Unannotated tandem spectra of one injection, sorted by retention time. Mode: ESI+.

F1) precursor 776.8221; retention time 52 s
167.0334 [15]
186.0779 [9]
197.0457 [18]
204.0871 [13]
274.0923 [100]
275.0949 [13]
292.1027 [26]
377.2031 [8]
399.1882 [17]
417.2013 [11]
498.2541 [11]
516.2683 [16]
605.3138 [36]
606.3204 [10]

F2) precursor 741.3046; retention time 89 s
126.0554 [10]
167.0345 [24]
189.0884 [11]
197.0445 [19]
204.0871 [14]
229.1190 [13]
256.0824 [11]
274.0925 [100]
275.0946 [16]
292.1049 [28]
306.1664 [15]
399.1887 [12]
534.2783 [46]
535.2835 [12]

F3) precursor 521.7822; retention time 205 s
120.0797 [12]
124.0875 [30]
136.0759 [100]
137.0790 [10]
209.1036 [13]
232.1375 [13]
246.1350 [30]
281.1251 [14]
317.1898 [24]
331.1882 [10]
338.1469 [10]
398.7228 [11]
451.2312 [15]
479.2225 [10]

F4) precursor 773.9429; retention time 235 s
126.0218 [21]
208.0638 [3]
319.2425 [4]
337.2526 [19]
338.2566 [5]
355.2629 [14]
356.2661 [4]
462.2674 [48]
463.2702 [15]
464.2690 [4]
480.2769 [100]
481.2803 [30]
482.2788 [10]
498.2884 [8]

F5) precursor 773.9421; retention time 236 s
126.0218 [26]
319.2417 [4]
337.2522 [18]
338.2560 [5]
355.2634 [14]
356.2659 [3]
450.2664 [3]
462.2666 [48]
463.2697 [14]
464.2667 [4]
480.2768 [100]
481.2802 [32]
482.2781 [10]
498.2882 [9]

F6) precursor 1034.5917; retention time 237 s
126.0218 [8]
337.2519 [6]
355.2631 [6]
462.2667 [30]
463.2699 [9]
464.2678 [3]
480.2770 [100]
481.2805 [31]
482.2786 [9]
498.2875 [12]
499.2904 [4]
516.2979 [3]
1031.5874 [3]
1032.5912 [2]

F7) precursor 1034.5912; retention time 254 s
337.2523 [11]
462.2664 [100]
463.2697 [30]
464.2678 [8]
480.2768 [48]
481.2802 [15]
482.2781 [4]
498.2873 [31]
499.2904 [10]
500.2884 [3]
516.2979 [12]
517.3005 [4]
1031.5876 [8]
1032.5909 [6]

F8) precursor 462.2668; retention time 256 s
126.0218 [11]
147.0436 [18]
167.0337 [66]
168.0371 [5]
185.0444 [7]
199.1484 [4]
208.0636 [5]
213.1643 [3]
227.1433 [6]
287.0911 [100]
288.0950 [14]
319.2413 [5]
337.2525 [9]
462.2667 [10]

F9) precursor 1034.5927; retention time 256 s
337.2525 [12]
462.2666 [100]
463.2700 [30]
464.2676 [8]
480.2771 [49]
481.2803 [15]
482.2783 [5]
498.2873 [32]
499.2904 [10]
500.2888 [3]
516.2975 [12]
517.3005 [4]
1031.5873 [8]
1032.5903 [6]

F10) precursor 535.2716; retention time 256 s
148.0028 [30]
208.0654 [10]
227.1440 [10]
319.2407 [13]
337.2527 [35]
395.2562 [14]
413.2654 [12]
462.2665 [100]
463.2694 [30]
480.2763 [10]
484.2492 [21]
500.2112 [21]
502.2589 [12]
518.2244 [12]

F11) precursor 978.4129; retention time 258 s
126.0238 [3]
319.2404 [6]
337.2507 [17]
338.2591 [4]
462.2666 [100]
463.2690 [29]
464.2662 [10]
465.2681 [3]
480.2753 [23]
481.2795 [8]
498.2861 [15]
499.2947 [3]
958.0698 [4]
958.5580 [3]

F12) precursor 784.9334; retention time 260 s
337.2516 [28]
395.2597 [8]
413.2675 [11]
462.2657 [100]
463.2679 [32]
464.2707 [13]
480.2787 [27]
484.2481 [9]
498.2894 [11]
502.2576 [20]
520.2689 [27]
521.2720 [8]
538.2790 [72]
539.2816 [21]

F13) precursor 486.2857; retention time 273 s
141.0185 [3]
151.0754 [100]
152.0787 [15]
175.0755 [13]
177.0909 [3]
191.1070 [19]
192.1106 [4]
217.0862 [9]
247.0967 [4]
261.1859 [3]
271.1697 [7]
289.1802 [12]
290.1839 [4]
372.1930 [4]

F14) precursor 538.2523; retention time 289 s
105.0341 [12]
147.0427 [3]
153.0186 [32]
171.0294 [5]
249.0756 [5]
273.0765 [49]
274.0785 [7]
502.2256 [7]
518.2236 [2]
520.2399 [17]
521.2445 [6]
522.2383 [2]
536.2344 [47]
538.2510 [100]

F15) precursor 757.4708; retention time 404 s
165.0870 [3]
233.0625 [2]
757.4697 [100]

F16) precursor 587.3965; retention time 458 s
131.0026 [11]
149.0133 [16]
167.0231 [15]
172.1018 [13]
181.1065 [12]
200.1151 [7]
209.1200 [100]
218.1238 [23]
343.1951 [49]
344.1995 [11]
361.2037 [18]
398.2572 [69]
398.7600 [39]
399.2586 [7]

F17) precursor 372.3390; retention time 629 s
173.1301 [4]
217.1582 [28]
218.1649 [5]
219.1770 [4]
233.1906 [100]
234.1933 [14]

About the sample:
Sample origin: Mus musculus
MS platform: impact
Study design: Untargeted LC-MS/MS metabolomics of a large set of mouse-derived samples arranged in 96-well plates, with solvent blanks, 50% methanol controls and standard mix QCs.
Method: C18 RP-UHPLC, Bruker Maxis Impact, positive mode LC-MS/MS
